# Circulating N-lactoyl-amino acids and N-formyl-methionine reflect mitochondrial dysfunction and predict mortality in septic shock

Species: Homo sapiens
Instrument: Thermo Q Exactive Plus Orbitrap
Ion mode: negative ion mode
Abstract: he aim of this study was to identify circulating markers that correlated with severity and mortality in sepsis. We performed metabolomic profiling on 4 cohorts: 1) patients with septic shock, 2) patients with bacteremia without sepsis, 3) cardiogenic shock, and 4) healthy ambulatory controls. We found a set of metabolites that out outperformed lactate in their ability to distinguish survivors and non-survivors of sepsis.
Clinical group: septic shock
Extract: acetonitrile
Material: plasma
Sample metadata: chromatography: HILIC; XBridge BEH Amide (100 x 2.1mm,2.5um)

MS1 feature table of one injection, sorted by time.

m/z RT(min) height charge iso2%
193.979 3.66 2.1e5 - -
252.088 3.66 1.9e5 - -
550.246 3.66 1.8e5 - -
277.096 3.66 1.7e5 - -
167.035 3.66 1.3e5 - -
134.013 3.66 1.2e5 - -
335.135 3.66 1.0e5 - -
242.117 3.66 9.8e4 - -
108.920 3.66 9.5e4 - -
280.115 3.66 9.0e4 - -
304.660 3.66 8.7e4 - -
104.027 3.66 7.6e4 - -
335.102 3.66 6.8e4 - -
267.035 3.66 6.8e4 - -
217.062 3.66 6.7e4 - -
945.508 3.66 3.9e4 - -
840.004 3.66 3.8e4 - -
106.059 3.68 9.1e5 - -
195.976 3.68 2.8e5 - -
514.283 3.68 2.0e5 - -
197.973 3.68 1.5e5 - -
838.007 3.68 1.5e5 - -
288.779 3.68 1.0e5 - -
138.056 3.68 9.1e4 - -
106.923 3.68 8.5e4 - -
98.036 3.68 7.4e4 - -
355.985 3.68 7.1e4 - -
233.045 3.68 6.8e4 - -
280.236 3.68 6.6e4 - -
837.339 3.68 6.4e4 - -
335.152 3.68 6.3e4 - -
248.980 3.68 5.5e4 - -
836.674 3.68 5.2e4 - -
944.011 3.68 5.0e4 - -
70.946 3.70 9.5e5 - -
72.943 3.70 9.1e5 - -
127.051 3.70 7.6e5 - -
297.615 3.70 7.2e5 2 -
142.973 3.70 5.1e5 - -
140.976 3.70 5.1e5 - -
